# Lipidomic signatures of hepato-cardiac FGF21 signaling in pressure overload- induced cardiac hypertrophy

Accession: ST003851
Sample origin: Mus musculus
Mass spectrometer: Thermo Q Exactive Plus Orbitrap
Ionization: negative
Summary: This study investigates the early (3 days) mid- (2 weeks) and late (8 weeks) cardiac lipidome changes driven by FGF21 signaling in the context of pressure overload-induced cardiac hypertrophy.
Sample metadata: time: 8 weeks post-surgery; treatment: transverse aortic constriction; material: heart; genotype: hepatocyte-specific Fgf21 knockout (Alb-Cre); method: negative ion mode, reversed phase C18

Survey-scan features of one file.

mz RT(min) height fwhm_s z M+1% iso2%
218.877 17.85 7.5e4 9 - - -
451.003 17.85 6.1e4 69 - - -
199.850 17.88 1.1e5 5 - - -
245.004 17.92 6.6e4 56 - - -
235.931 17.92 5.9e4 30 - - -
230.988 17.93 7.1e4 3 - - -
341.207 17.93 6.4e4 21 - - -
152.885 17.95 7.5e4 126 - - -
387.027 17.97 1.1e5 26 - - -
561.037 17.97 8.7e4 37 - - -
425.111 17.97 8.5e4 35 - - -
527.035 17.97 8.1e4 77 - - -
511.040 17.97 7.9e4 114 - - -
589.032 17.97 6.6e4 14 - - -
525.056 17.97 6.0e4 18 - - -
300.992 17.98 8.1e4 316 - - -
199.850 18.00 9.8e4 4 - - -
413.026 18.01 6.1e4 12 - - -
253.010 18.04 6.6e4 5 - - -
391.003 18.04 6.6e4 91 - - -
176.858 18.05 2.9e5 9 - - -
230.988 18.05 7.3e4 21 - - -
621.039 18.05 6.5e4 86 - - -
389.006 18.05 6.0e4 113 - - -
276.992 18.05 6.0e4 15 - - -
199.850 18.06 1.0e5 12 - - -
627.029 18.07 5.9e4 11 - - -
339.009 18.08 9.7e4 213 - - -
183.009 18.09 6.1e4 5 - - -
575.053 18.11 6.2e4 49 - - -
174.076 18.11 6.0e4 20 - - -
843.594 18.12 9.3e4 107 - - -
567.029 18.12 6.1e4 23 - - -
539.035 18.12 6.0e4 36 - - -
533.043 18.14 7.9e4 88 - - -
199.850 18.24 7.3e4 5 - - -
164.996 18.24 6.4e4 67 - - -
289.012 18.26 8.0e4 101 - - -
625.050 18.26 6.2e4 9 - - -
385.032 18.29 6.4e4 26 - - -
199.850 18.30 7.3e4 3 - - -
396.147 18.31 1.8e5 89 - - -
417.018 18.31 7.3e4 32 - - -
367.021 18.31 6.6e4 65 - - -
271.021 18.31 6.3e4 74 - - -
515.052 18.31 5.9e4 8 - - -
158.892 18.33 2.0e5 21 - - -
421.012 18.33 6.5e4 66 - - -
760.586 18.33 6.4e4 10 - - -
583.040 18.33 6.2e4 43 - - -
242.176 18.34 7.3e4 125 - - -
230.988 18.35 6.6e4 10 - - -
839.620 18.36 7.3e4 130 - - -
312.168 18.37 9.1e4 39 - - -
199.850 18.38 6.9e4 29 - - -
294.183 18.39 6.6e4 5 - - -
565.049 18.42 6.6e4 102 - - -
312.168 18.43 8.4e4 15 - - -
559.022 18.43 6.1e4 41 - - -
254.006 18.43 6.0e4 108 - - -
158.892 18.44 1.7e5 16 - - -
467.034 18.44 6.5e4 70 - - -
284.997 18.44 6.4e4 54 - - -
176.858 18.48 2.6e5 15 - - -
597.056 18.48 6.6e4 67 - - -
449.007 18.48 5.9e4 46 - - -
230.987 18.49 6.8e4 9 - - -
505.012 18.49 6.0e4 24 - - -
193.815 18.50 6.8e4 94 - - -
571.041 18.50 6.2e4 32 - - -
415.022 18.51 9.7e4 54 - - -
212.997 18.51 8.6e4 36 - - -
410.163 18.52 2.5e5 110 - - -
200.997 18.52 1.1e5 252 - - -
447.028 18.52 8.4e4 58 - - -
673.359 18.52 7.9e4 33 - - -
341.207 18.54 6.8e4 31 - - -
465.018 18.55 8.5e4 79 - - -
212.997 18.55 6.1e4 3 - - -
449.024 18.55 6.0e4 23 - - -
326.184 18.57 1.3e5 88 - - -
269.002 18.58 6.0e4 28 - - -
176.858 18.59 2.2e5 3 - - -
332.999 18.59 7.3e4 242 - - -
295.138 18.59 6.0e4 35 - - -
367.004 18.60 8.3e4 12 - - -
726.645 18.60 7.8e4 17 - - -
611.035 18.60 5.9e4 45 - - -
517.031 18.62 7.4e4 109 - - -
541.051 18.62 7.0e4 84 - - -
569.025 18.62 6.4e4 40 - - -
301.012 18.62 6.1e4 141 - - -
844.597 18.62 6.1e4 23 - - -
401.006 18.63 8.7e4 276 - - -
515.015 18.63 8.3e4 31 - - -
627.029 18.63 6.8e4 46 - - -
605.044 18.63 6.0e4 13 - - -
312.168 18.64 1.1e5 30 - - -
328.184 18.64 6.4e4 27 - - -
595.023 18.64 6.3e4 47 - - -
549.038 18.66 6.8e4 22 - - -
230.988 18.66 6.0e4 8 - - -
625.050 18.67 7.4e4 31 - - -
279.007 18.67 6.7e4 62 - - -
158.892 18.68 1.6e5 11 - - -
212.997 18.68 7.6e4 9 - - -
401.043 18.68 6.9e4 21 - - -
743.636 18.69 1.3e5 43 - - -
248.996 18.69 6.5e4 10 - - -
385.012 18.69 6.5e4 70 - - -
427.042 18.69 6.2e4 40 - - -
655.061 18.69 6.1e4 9 - - -
298.157 18.70 3.9e5 79 - - -
382.132 18.70 9.7e4 76 - - -
300.992 18.70 8.0e4 30 - - -
1045.861 18.70 7.1e4 52 - - -
645.328 18.70 6.7e4 43 - - -
485.025 18.70 6.4e4 74 - - -
175.087 18.71 6.9e4 50 - - -
176.858 18.72 2.5e5 14 - - -
424.179 18.72 1.2e5 80 - - -
197.002 18.72 1.1e5 35 - - -
323.169 18.72 9.9e4 24 - - -
274.996 18.72 7.2e4 25 - - -
623.054 18.72 6.5e4 96 - - -
411.166 18.72 6.3e4 25 - - -
1026.802 18.72 6.0e4 19 - - -
327.181 18.73 2.5e5 81 - - -
305.023 18.73 8.8e4 43 - - -
299.149 18.74 1.1e5 37 - - -
397.227 18.74 1.1e5 46 - - -
307.196 18.74 7.5e4 32 - - -
742.633 18.75 2.3e5 60 - - -
397.031 18.75 6.6e4 69 - - -
763.605 18.77 3.6e5 85 1 27 -
297.147 18.77 3.0e5 69 - - -
659.344 18.77 1.0e5 20 - - -
1044.858 18.77 9.2e4 33 - - -
1027.868 18.77 7.2e4 63 - - -
267.007 18.77 7.0e4 51 - - -
231.005 18.77 6.9e4 108 - - -
183.009 18.77 6.7e4 20 - - -
353.216 18.78 1.1e5 68 - - -
653.045 18.78 6.8e4 13 - - -
547.059 18.78 6.4e4 29 - - -
293.180 18.80 3.0e5 82 - - -
599.035 18.80 6.3e4 21 - - -
214.098 18.81 8.0e4 31 - - -
746.614 18.82 1.9e5 7 1 73 -
1011.782 18.82 6.4e4 17 - - -
160.841 18.82 6.0e4 20 - - -
729.617 18.83 2.9e5 35 1 58 -
207.011 18.83 2.3e5 65 - - -
353.201 18.83 2.3e5 66 - - -
337.206 18.83 1.5e5 57 - - -
581.527 18.83 8.0e4 22 - - -
647.054 18.83 6.7e4 26 - - -
309.154 18.83 6.3e4 36 - - -
279.164 18.84 3.0e5 77 - - -
411.095 18.84 8.3e4 91 - - -
1025.798 18.84 8.2e4 26 - - -
583.040 18.84 7.9e4 26 - - -
367.232 18.84 7.8e4 69 - - -
718.576 18.84 6.0e4 69 - - -
417.018 18.84 5.9e4 14 - - -
1028.870 18.84 5.9e4 18 - - -
483.046 18.85 6.8e4 86 - - -
183.009 18.85 6.6e4 9 - - -
381.232 18.86 1.1e5 40 - - -
609.558 18.86 9.2e4 15 - - -
313.165 18.87 2.1e5 62 - - -
212.103 18.87 1.3e5 61 - - -
181.053 18.87 9.0e4 41 - - -
601.031 18.87 5.9e4 14 - - -
309.175 18.88 2.8e5 87 - - -
397.031 18.88 6.0e4 16 - - -
746.608 18.89 2.4e5 88 - - -
709.648 18.89 6.0e4 6 - - -
575.053 18.89 6.0e4 28 - - -
726.647 18.91 7.5e4 4 - - -
567.029 18.91 6.1e4 18 - - -
573.057 18.91 5.9e4 14 - - -
335.014 18.91 5.9e4 41 - - -
176.858 18.92 1.9e5 6 - - -
619.042 18.92 6.0e4 16 - - -
539.035 18.92 6.0e4 14 - - -
243.077 18.94 2.7e5 86 - - -
212.997 18.94 8.4e4 15 - - -
587.036 18.94 8.0e4 13 - - -
152.996 18.94 7.6e4 16 - - -
591.048 18.94 7.3e4 59 - - -
423.031 18.94 7.1e4 6 - - -
625.051 18.94 7.0e4 5 - - -
443.016 18.94 6.6e4 9 - - -
459.048 18.94 6.6e4 12 - - -
605.064 18.94 6.4e4 26 - - -
473.026 18.94 6.3e4 6 - - -
435.028 18.94 6.2e4 20 - - -
495.029 18.95 8.6e4 25 - - -
559.042 18.95 8.5e4 13 - - -
